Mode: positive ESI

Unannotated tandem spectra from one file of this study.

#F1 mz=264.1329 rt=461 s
120.0112 22
122.0269 17
151.9833 61
153.9986 5
195.0253 7
224.0524 4
241.0308 22
241.0793 14
241.1542 100

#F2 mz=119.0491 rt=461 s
116.0706 100

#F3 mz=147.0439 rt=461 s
94.9574 8
114.0679 8
125.0705 10
142.9384 11
143.0813 100

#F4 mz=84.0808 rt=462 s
84.0445 100
84.0808 12

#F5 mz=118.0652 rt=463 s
87.0916 4
97.0760 28
115.0866 100

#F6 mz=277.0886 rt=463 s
160.9667 66
250.0504 100

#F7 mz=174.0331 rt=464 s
120.0806 12
121.0884 5
165.9666 4
166.0860 100

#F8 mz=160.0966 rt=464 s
91.0704 100
136.0897 27
154.0861 3
154.1131 31
154.1223 7

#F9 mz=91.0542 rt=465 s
81.0245 7
85.0105 8
87.0262 83
87.0664 21
87.0916 34
87.0997 100

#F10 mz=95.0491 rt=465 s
88.0506 11
88.0757 100
88.1121 34

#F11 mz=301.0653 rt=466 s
89.0596 5
95.0854 3
150.0775 100
282.1530 6
282.2785 7

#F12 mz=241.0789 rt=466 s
112.0505 100
190.0611 8

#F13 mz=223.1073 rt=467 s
94.9191 3
121.0809 15
121.0939 23
121.1003 6
133.0810 100
133.0872 13
133.0941 28
134.0844 15
151.1046 6
209.1464 16

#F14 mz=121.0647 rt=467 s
91.0543 17
117.0574 3
118.0652 100
118.0863 38

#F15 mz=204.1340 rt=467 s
147.0528 16
192.0742 100
192.1018 9

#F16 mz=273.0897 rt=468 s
124.0868 19
125.0901 16
146.0598 3
147.0631 6
188.0705 30
189.0738 100
248.1476 5

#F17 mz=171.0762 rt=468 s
76.0215 14
86.9898 9
87.0439 6
100.0214 15
105.0003 16
117.0479 14
122.0268 17
146.0267 10
163.0533 100

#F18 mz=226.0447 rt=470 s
112.8958 22
192.8525 100
210.8629 90

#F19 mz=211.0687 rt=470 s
98.9613 5
116.9719 100
117.9690 8
117.9752 45
131.9954 32
132.9987 27
134.9585 6
139.9880 17
140.9913 7
152.9692 31
153.9670 4
153.9727 10
157.9748 11
158.9780 14
159.0278 18
170.9798 6
175.9853 60
176.9887 91
199.0012 9
200.0048 14

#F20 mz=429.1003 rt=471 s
229.1543 5
320.8580 4
357.2487 100

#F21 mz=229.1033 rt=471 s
104.0083 8
120.0033 20
132.0033 11
145.0348 4
159.9958 37
171.9958 21
195.9958 100
213.0223 94
214.0063 51

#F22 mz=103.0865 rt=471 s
84.0443 100

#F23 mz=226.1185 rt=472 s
166.0837 81
211.1051 100

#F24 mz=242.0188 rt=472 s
107.0103 4
167.0313 100
226.1050 10
226.1173 7

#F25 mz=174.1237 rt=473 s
120.0807 8
124.0868 5
125.0208 100
143.0314 3
165.9874 8
166.0837 49

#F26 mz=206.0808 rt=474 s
138.1276 53
178.1589 6
196.0968 4
196.1447 7
196.1694 100

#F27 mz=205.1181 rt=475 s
135.0438 5
194.0478 100
194.0846 17
194.1173 50

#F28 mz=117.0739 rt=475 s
87.0746 8
115.0634 26
115.0694 100

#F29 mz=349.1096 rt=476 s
146.0596 6
188.0704 100
247.1434 6
305.1556 5

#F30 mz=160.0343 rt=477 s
123.0070 100
154.0209 86

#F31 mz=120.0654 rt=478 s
116.0705 100

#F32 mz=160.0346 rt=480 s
136.0392 10
153.0657 100
154.0496 83

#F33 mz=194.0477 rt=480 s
125.0208 100
184.0942 39

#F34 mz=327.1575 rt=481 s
120.0033 8
132.0033 3
159.9958 10
171.9958 8
195.9958 33
213.0223 81
214.0062 18
231.0327 100

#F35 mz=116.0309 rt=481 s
86.0601 100
114.0551 22
114.0663 15
114.0915 4

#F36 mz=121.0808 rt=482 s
118.0862 100

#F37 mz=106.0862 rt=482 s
104.1070 100

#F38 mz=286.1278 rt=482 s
166.0861 7
217.1332 7
263.1384 100

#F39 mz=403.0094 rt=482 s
125.0208 45
147.0027 13
184.0943 100
229.0054 6

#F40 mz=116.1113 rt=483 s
89.0386 58
97.0181 100
98.0963 42
